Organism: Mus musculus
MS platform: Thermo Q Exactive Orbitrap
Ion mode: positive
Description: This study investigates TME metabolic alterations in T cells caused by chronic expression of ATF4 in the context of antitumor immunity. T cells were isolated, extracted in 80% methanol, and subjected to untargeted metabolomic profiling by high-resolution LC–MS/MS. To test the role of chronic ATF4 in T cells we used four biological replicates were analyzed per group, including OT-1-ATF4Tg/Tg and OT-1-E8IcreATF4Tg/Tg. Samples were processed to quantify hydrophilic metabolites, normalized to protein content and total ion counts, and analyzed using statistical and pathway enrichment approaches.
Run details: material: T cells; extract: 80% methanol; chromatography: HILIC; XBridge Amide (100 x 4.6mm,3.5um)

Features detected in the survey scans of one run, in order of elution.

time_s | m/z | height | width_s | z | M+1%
1249 | 114.0913 | 8.6e4 | 296 | - | -
1249 | 198.1314 | 2.8e4 | 132 | - | -
1251 | 125.0426 | 1.9e4 | 112 | - | -
1254 | 86.0599 | 1.7e5 | 186 | - | -
1254 | 129.0657 | 1.1e5 | 263 | - | -
1254 | 84.0443 | 5.2e4 | 134 | - | -
1254 | 118.0821 | 3.2e4 | 35 | - | -
1254 | 74.0943 | 1.6e4 | 21 | - | -
1260 | 200.1278 | 4.4e4 | 223 | - | -
1260 | 135.0803 | 2.9e4 | 117 | - | -
1260 | 207.1588 | 2.3e4 | 105 | - | -
1261 | 131.0814 | 8.0e4 | 707 | - | -
1261 | 155.0812 | 7.8e4 | 634 | - | -
1261 | 188.1278 | 7.6e4 | 415 | - | -
1261 | 135.1013 | 5.7e4 | 232 | - | -
1261 | 216.1211 | 4.6e4 | 316 | - | -
1261 | 272.1851 | 4.5e4 | 230 | - | -
1261 | 79.0211 | 2.6e4 | 94 | - | -
1261 | 98.0600 | 2.5e4 | 286 | - | -
1261 | 214.1434 | 2.3e4 | 288 | - | -
1261 | 146.1852 | 2.3e4 | 57 | - | -
1261 | 102.0661 | 1.8e4 | 221 | - | -
1261 | 230.1493 | 1.8e4 | 109 | - | -
1263 | 199.1802 | 4.0e5 | 743 | 1 | 13
1263 | 172.1522 | 1.4e5 | 497 | - | -
1263 | 163.1326 | 1.4e5 | 231 | - | -
1263 | 132.0976 | 8.6e4 | 23 | - | -
1263 | 180.1591 | 6.6e4 | 247 | - | -
1263 | 154.0859 | 6.1e4 | 418 | - | -
1263 | 288.1952 | 4.1e4 | 94 | - | -
1263 | 148.0876 | 3.7e4 | 39 | - | -
1265 | 172.0965 | 1.5e5 | 199 | - | -
1265 | 146.1600 | 1.1e5 | 18 | - | -
1265 | 111.0552 | 9.8e4 | 392 | - | -
1265 | 167.0926 | 9.4e4 | 390 | - | -
1265 | 174.1122 | 8.1e4 | 269 | - | -
1265 | 186.1121 | 7.1e4 | 204 | - | -
1265 | 167.0813 | 4.3e4 | 631 | - | -
1265 | 132.0850 | 2.9e4 | 34 | - | -
1265 | 131.0895 | 2.8e4 | 192 | - | -
